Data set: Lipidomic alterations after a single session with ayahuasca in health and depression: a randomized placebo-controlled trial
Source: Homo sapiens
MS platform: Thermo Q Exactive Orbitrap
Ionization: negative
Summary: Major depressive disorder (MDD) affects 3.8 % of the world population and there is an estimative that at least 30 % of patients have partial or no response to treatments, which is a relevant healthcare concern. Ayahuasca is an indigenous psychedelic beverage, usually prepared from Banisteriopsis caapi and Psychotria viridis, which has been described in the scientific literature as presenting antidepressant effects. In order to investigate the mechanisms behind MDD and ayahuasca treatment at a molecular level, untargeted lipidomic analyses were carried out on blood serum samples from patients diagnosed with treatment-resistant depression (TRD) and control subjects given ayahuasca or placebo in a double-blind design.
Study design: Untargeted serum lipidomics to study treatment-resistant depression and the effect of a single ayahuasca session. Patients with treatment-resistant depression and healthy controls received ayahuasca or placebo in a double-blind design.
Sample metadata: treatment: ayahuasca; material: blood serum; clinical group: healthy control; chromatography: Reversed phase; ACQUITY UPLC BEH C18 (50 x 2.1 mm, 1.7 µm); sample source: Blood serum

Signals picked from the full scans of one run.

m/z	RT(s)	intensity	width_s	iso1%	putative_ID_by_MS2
198.0482	675	6.8e5	82	-
979.5605	675	6.4e5	13	-
867.6073	675	6.3e5	10	-
801.8071	675	4.9e5	8	58
981.5619	675	4.6e5	17	77
591.6087	676	6.8e5	9	49
717.5895	676	4.5e5	12	-
925.6308	679	5.0e6	17	73
143.1077	679	2.0e6	350	11	C8H15O2-
895.6385	679	7.5e5	13	76
775.6135	679	6.0e7	19	60
761.5982	679	1.8e6	19	68
715.5855	679	1.6e6	16	61
866.6099	679	8.7e5	11	-
857.6158	679	8.6e5	12	58
619.6400	679	5.7e5	9	62
778.5879	680	1.4e7	22	64
197.0488	680	1.2e7	132	-	C6H13O5S-
751.5692	680	9.4e6	17	54
901.5862	680	2.0e6	15	72
803.6450	680	1.9e6	19	56
928.5997	680	1.4e6	18	89
979.6046	680	5.8e5	11	79
841.5906	680	4.9e5	13	-
438.9672	680	4.6e5	51	-
545.0156	681	6.3e5	95	-
829.5854	681	1.9e6	17	55
633.6555	683	6.0e5	9	-
198.0523	685	6.9e5	95	-
661.6874	686	4.5e5	6	48
279.9181	687	6.5e5	9	-
421.2995	687	1.0e6	96	-
387.2028	694	5.7e5	80	-
421.2031	697	6.1e5	102	-
379.1552	699	5.8e5	113	-
337.2362	700	1.2e6	125	-
393.2680	700	7.6e5	89	26
279.9181	702	1.4e6	5	-
225.1136	705	4.6e5	82	-
329.1608	706	6.6e5	91	-
